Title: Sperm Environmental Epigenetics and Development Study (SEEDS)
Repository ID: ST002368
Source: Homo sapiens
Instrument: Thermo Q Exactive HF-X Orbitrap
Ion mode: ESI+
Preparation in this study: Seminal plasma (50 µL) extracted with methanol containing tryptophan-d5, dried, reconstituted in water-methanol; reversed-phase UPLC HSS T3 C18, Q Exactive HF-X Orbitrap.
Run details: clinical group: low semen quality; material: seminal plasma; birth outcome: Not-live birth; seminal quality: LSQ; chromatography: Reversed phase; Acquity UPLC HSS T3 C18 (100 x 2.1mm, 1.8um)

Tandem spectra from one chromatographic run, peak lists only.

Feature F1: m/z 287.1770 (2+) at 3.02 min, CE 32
>25%: 230.6350,287.1775
<25%: 70.0653,84.0444,86.0966,112.0874,175.1192,221.6311,222.6581,225.6451,231.1369,248.6482,278.1718,278.6678

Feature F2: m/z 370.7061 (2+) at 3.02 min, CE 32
>25%: 86.0965,110.0715,370.7072
<25%: 84.0809,87.0550,129.1024,155.0932,249.0985,266.1238,296.6461,305.6530,314.1659,348.6478,362.1924

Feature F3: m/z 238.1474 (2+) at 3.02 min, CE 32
>25%: 74.0601,84.0445,84.0809,86.0966,129.1023,224.0641
<25%: 56.0500,132.1021,206.6346,208.0697,212.1388,230.1523,344.1912,374.2402

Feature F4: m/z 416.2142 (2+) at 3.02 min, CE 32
>25%: 84.0810,129.1024,416.2107
<25%: 72.0812,84.0449,102.0550,110.0717,141.0663,159.0766,187.0714,216.1348,240.1344,355.1602,407.1983

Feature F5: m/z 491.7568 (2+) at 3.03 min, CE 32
>25%: 84.0809,86.0966,87.0553,110.0715,129.1025,132.0774,185.0916,476.5483,483.2462,491.7576
<25%: 84.0446,426.2063,476.2114,476.8773

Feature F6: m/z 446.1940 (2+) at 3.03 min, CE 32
>25%: 70.0654,84.0444,84.0809,85.0285,87.0551,88.0393,110.0711,116.0707,127.0390,145.0499,348.1390,430.7175,437.1931,729.3291

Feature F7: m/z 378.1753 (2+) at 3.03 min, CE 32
>25%: 70.0652,84.0448,110.0713,116.0709,129.1027,203.1025,231.0984,378.1728
<25%: 84.0815,86.0966,113.0715,140.0720,141.0663,348.1426

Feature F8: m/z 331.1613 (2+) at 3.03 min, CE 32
>25%: 84.0445,86.0965,102.0550,129.1021,143.1180,183.1129,491.2457
<25%: 72.0808,130.0504,171.1135,216.1350,258.1041,367.2080,496.2560

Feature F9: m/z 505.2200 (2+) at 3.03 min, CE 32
>25%: 72.0809,84.0447,84.0810,102.0552,110.0719,129.1024,141.0657,159.0767,187.0720,457.1989,463.1987,463.6989,478.2079,496.2149

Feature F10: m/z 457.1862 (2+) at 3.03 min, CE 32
>25%: 72.0809,110.0713,215.1037,457.1916
<25%: 84.0441,84.0807,129.1022,169.0964,187.1076,225.0911,253.0911,412.1682,699.2701,814.2881

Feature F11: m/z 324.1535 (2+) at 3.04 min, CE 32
>25%: 72.0809,187.1079,433.2042
<25%: 70.0653,84.0444,88.0394,102.0551,112.0871,127.0868,130.0500,142.0864,148.0606,415.1934,434.2065

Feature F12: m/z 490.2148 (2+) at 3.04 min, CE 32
>25%: 72.0809,84.0446,102.0548,129.1021,141.0658,159.0765,187.0715,340.1498,451.1836,739.3250
<25%: 84.0812,124.0397,388.1766,468.2063
